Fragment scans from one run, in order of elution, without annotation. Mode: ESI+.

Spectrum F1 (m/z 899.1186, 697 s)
86.0968:25 87.0451:59 118.0959:23 145.0901:23 159.1401:23 175.1324:28 186.1185:25 200.1295:46 204.1328:39 215.1587:21 226.9502:31 229.1442:62 230.1451:25 255.1541:27 258.1640:23 283.1566:21 290.9602:29 294.9445:25 296.6950:23 307.1678:21 316.2047:25 317.2165:25 364.8908:22 379.2465:28 399.2391:27 403.2569:21 453.3616:21 467.2867:22 511.0042:22 727.5069:21 730.6093:23 752.5168:22 754.5577:21 896.6556:22 897.1337:27 899.1296:100

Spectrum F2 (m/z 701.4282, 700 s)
90.9744:13 132.9833:12 157.1322:11 158.9662:13 176.0394:13 197.1352:17 216.9228:14 226.9502:23 227.1115:15 242.2850:12 259.1253:13 261.1902:18 262.9666:12 271.1169:13 298.0241:13 317.9807:16 324.8949:18 327.3432:14 328.9024:14 341.2155:13 361.2571:15 384.7390:16 397.0007:17 436.8949:11 475.0002:13 485.5735:16 497.8896:12 498.0405:22 523.5032:12 563.4998:64 564.5060:38 661.4218:11 698.4550:19 698.9385:18 698.9719:18 701.4263:100

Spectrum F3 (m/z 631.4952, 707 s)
158.9746:13 175.0312:11 176.0690:19 200.9501:10 217.0758:11 242.2858:11 258.0425:12 267.8025:13 322.9639:11 342.2272:11 358.1629:14 362.1922:11 406.7495:11 418.2436:37 424.0080:14 458.3488:12 474.3136:100 475.3181:17 491.7007:11 496.3312:11 508.0830:11 530.3723:97 531.3752:55 545.0031:14 559.4282:10 585.4332:13 586.4435:45 586.5126:11 587.3877:11 587.4380:19 588.4336:25 592.3703:13 628.7635:14 629.0898:21 629.4406:13 629.7569:17

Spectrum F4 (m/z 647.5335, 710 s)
128.0713:3 137.0671:6 137.0932:4 176.0635:5 177.0594:3 177.1361:4 178.1111:5 179.0861:5 182.0378:4 205.0425:4 219.1719:4 226.9562:5 243.9532:3 262.0397:5 269.1083:5 284.8213:3 300.9801:4 314.2880:4 349.3910:4 391.3008:5 398.0917:4 409.9146:3 431.9447:4 533.4577:4 543.4490:5 594.2146:4 608.1839:5 608.4202:100 608.5340:4 609.2727:4 609.4208:43 609.8241:4 610.4257:5 627.4288:4 645.6191:4 647.5275:13

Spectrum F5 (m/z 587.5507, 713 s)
73.0966:6 90.9776:10 150.9352:5 157.1226:7 160.0364:5 162.0508:14 162.9923:6 176.0653:7 184.8885:9 216.9241:9 226.8305:7 226.9531:9 244.8325:7 254.9825:6 257.9049:6 260.1958:5 303.1946:8 306.1222:6 312.0563:6 344.0274:7 344.9166:5 362.1955:6 364.2034:6 418.2481:10 419.2531:7 430.3306:6 452.0076:6 474.3158:33 475.3035:12 506.0277:5 530.3741:15 543.3701:7 568.4630:6 584.5237:5 585.4595:9 587.5493:100

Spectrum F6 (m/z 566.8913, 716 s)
80.0478:16 107.9654:12 134.0217:13 135.0085:15 174.0487:11 176.0660:13 200.1221:12 215.0242:9 218.9275:11 226.9485:100 228.9610:13 247.0052:15 256.9001:10 280.2835:15 287.1810:13 298.0143:12 299.3060:9 305.7614:12 309.3218:11 310.3097:11 316.8762:12 327.3462:11 347.9467:19 356.7078:11 362.9386:12 371.1712:14 384.8410:9 408.9930:11 434.9738:9 440.8977:12 459.3188:12 498.9911:14 501.0670:11 525.0379:10 565.3608:9

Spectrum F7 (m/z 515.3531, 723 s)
90.9727:40 107.9643:44 158.9645:31 175.0298:64 175.0547:39 176.0666:67 177.0170:43 195.9707:38 216.9204:39 240.9013:34 251.0774:37 256.2595:42 257.2645:100 272.1595:29 274.2686:32 283.2640:58 284.2606:63 285.2676:33 289.1859:45 318.9251:29 330.0182:55 344.2193:32 381.2619:28 400.1171:33 428.2672:33 445.2583:28 451.1292:30 469.3081:72 470.3208:39 470.3553:35 471.2858:33 472.3233:39 512.4913:40 513.4061:31 513.4423:29 513.5036:63

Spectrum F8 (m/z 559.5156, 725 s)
120.9886:15 149.8966:15 157.0752:16 158.9657:30 176.0370:14 176.0665:25 186.9219:15 215.1963:16 216.9261:19 218.9156:14 238.8937:18 254.9857:15 258.1284:14 258.1603:14 269.9893:15 283.1495:16 284.9922:16 285.1299:15 286.9992:21 298.0349:13 304.9694:20 311.0083:22 370.7463:17 377.0464:17 405.9514:14 421.2570:15 452.4134:14 503.3258:16 511.4035:14 513.9466:18 515.3245:52 516.3424:14 528.4279:14 531.4024:17 557.5388:18 559.5153:100

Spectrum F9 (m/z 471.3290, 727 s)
90.9783:11 135.0039:9 158.9668:9 172.0091:12 175.0467:9 176.0642:16 179.0300:10 184.9848:10 220.1794:9 226.0048:7 250.9292:8 251.0489:7 268.2772:10 270.2572:8 270.3062:7 284.8076:6 304.0709:9 309.7754:8 335.1113:8 373.1885:7 427.2801:8 428.3093:9 453.4117:8 466.9122:6 466.9466:4 468.3738:9 468.4039:9 469.3775:12 469.4672:5 471.3251:100

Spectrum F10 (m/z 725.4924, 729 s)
87.0456:28 115.0757:34 118.0957:31 120.9667:31 132.1060:34 186.1209:35 200.1221:60 214.1361:38 215.1379:36 216.9173:58 218.9304:30 229.1385:35 258.1649:33 261.1699:33 267.1907:43 288.1858:39 293.2088:35 298.9759:31 316.2113:41 366.9855:32 369.0039:41 397.0093:28 430.9038:30 441.2819:31 457.2675:30 462.7719:29 526.3688:34 539.8768:28 553.3408:30 564.8190:28 569.8570:33 592.3692:46 685.4302:100 685.5242:28 686.4428:76 721.5181:33

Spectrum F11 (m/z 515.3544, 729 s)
97.1040:13 135.0039:11 148.9561:10 160.0338:8 162.9948:13 172.9777:10 174.9362:7 176.0679:33 177.0539:8 177.0724:8 196.1097:8 206.8968:10 215.9113:8 226.9591:11 227.1268:8 256.2601:8 283.2583:20 284.2662:11 311.1835:12 311.3027:8 312.0374:16 320.8555:7 377.2354:11 381.8168:12 397.8574:10 399.2305:11 404.2509:8 405.3347:7 449.1633:9 449.2139:9 469.3167:12 473.3430:10 512.5019:9 513.3517:12 513.4106:12 515.3528:100

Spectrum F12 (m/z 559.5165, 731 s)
90.9716:11 90.9915:14 140.0413:10 158.9657:25 172.0428:9 175.0439:11 176.0685:11 176.9083:12 183.0623:12 195.9982:10 196.0650:9 199.1725:11 203.9023:9 210.0942:9 216.9233:27 218.9319:12 226.9509:23 242.1057:9 280.9990:12 282.2801:8 295.9219:11 300.9622:14 320.3462:9 328.1243:16 377.8376:10 416.2408:11 432.9856:8 447.1849:8 460.3030:8 493.1198:9 515.3174:9 515.3710:14 516.3237:10 536.0954:8 557.5005:9 559.5132:100

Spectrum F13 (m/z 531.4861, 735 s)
90.8779:8 90.9753:46 101.9688:7 115.0609:9 120.9867:10 123.1212:8 132.9813:11 134.0184:14 134.9994:10 158.9697:39 162.0502:14 176.0650:11 178.8999:9 182.8916:10 218.0726:12 226.1305:8 226.9518:17 235.2149:11 255.0874:8 260.0964:9 272.8125:8 277.1472:11 295.1354:8 324.3691:12 337.0211:8 344.9647:9 354.8071:8 377.3246:10 475.4087:9 477.5349:9 523.4407:9 528.1631:8 529.3569:11 529.3920:12 529.4041:10 531.4851:100

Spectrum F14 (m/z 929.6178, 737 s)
87.0436:22 188.9300:12 195.8256:14 226.9562:19 256.1575:12 270.9730:16 291.2273:12 296.9887:12 308.3701:18 310.9657:10 314.1956:18 319.2476:10 341.3000:11 399.2339:13 420.8928:13 422.0646:13 422.8878:17 479.3863:16 489.1107:11 494.9179:14 566.5251:10 567.8791:14 583.3746:15 587.1884:11 603.9200:10 623.0482:10 624.8557:19 625.5466:10 627.0540:10 704.9745:12 707.4575:10 727.4672:14 740.5599:10 753.4419:14 926.6844:10 929.6182:100

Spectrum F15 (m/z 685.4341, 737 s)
85.1052:14 90.9725:13 115.0734:12 120.9688:11 175.0359:15 176.9082:15 183.0042:12 190.9052:14 190.9519:12 200.9551:13 226.9483:27 232.9000:11 283.2661:12 318.9955:11 320.8871:13 329.1549:10 333.2538:11 340.8962:12 344.8680:10 368.8878:15 383.0137:13 386.2535:11 415.2314:14 488.3416:11 497.2818:10 505.3294:10 533.3464:10 559.5393:11 575.5031:10 594.8919:14 608.3835:12 646.4160:12 682.4716:14 682.5506:13 683.4509:15 685.4366:100

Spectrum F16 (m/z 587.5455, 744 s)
111.8630:15 120.9860:13 132.9830:10 133.9890:9 135.0080:12 157.1194:13 162.0501:12 165.0155:13 175.0540:11 176.0627:9 178.0546:14 191.0092:14 200.9490:10 218.9208:9 226.9495:26 283.2755:8 295.2093:10 296.9024:11 310.2993:9 312.2142:15 314.9247:11 331.0865:11 336.9393:10 352.8910:15 354.8880:9 383.1062:11 386.9933:8 403.2588:8 422.1944:9 459.3106:11 460.3360:9 471.3453:10 585.4608:13 585.5153:18 585.5984:9 587.5464:100

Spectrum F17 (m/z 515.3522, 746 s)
90.9765:14 95.0076:9 107.9662:10 131.0625:8 154.0576:11 156.8011:12 158.9639:33 173.0325:8 174.0512:8 175.0348:19 176.0654:23 212.0987:10 218.9185:9 226.9889:9 239.2531:8 243.0253:10 243.9776:8 248.0779:8 248.9020:8 252.9772:9 256.2649:9 274.2704:8 283.2627:23 311.0010:10 312.2994:11 336.3093:8 348.9781:8 411.2779:8 431.2997:9 469.3178:19 473.3946:9 507.4546:9 513.2793:9 513.3739:8 513.5069:8 515.3540:100

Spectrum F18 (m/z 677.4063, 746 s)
87.0418:21 165.9315:17 169.0418:14 175.0308:17 176.0633:13 181.9516:15 213.0697:14 216.9201:27 226.9535:15 253.8788:13 255.1600:14 268.9905:14 270.9764:13 302.0013:15 312.0417:16 325.2138:16 325.7772:13 336.9257:18 340.9551:16 372.1674:16 402.9590:14 411.9005:13 421.9464:13 455.1400:16 470.6952:14 481.1378:16 484.9652:16 495.2897:14 540.9856:13 592.6011:15 640.9190:16 641.4843:17 651.2572:16 661.9747:13 672.1456:15 677.4053:100

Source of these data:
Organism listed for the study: Homo sapiens
Mass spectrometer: maXis
Preparation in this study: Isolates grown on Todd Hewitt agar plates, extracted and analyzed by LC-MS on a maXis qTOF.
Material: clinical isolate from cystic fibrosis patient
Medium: Todd Hewitt agar
Project: CF Strains Todd Hewitt Agar
Tags: Cystic fibrosis, bacterial isolates
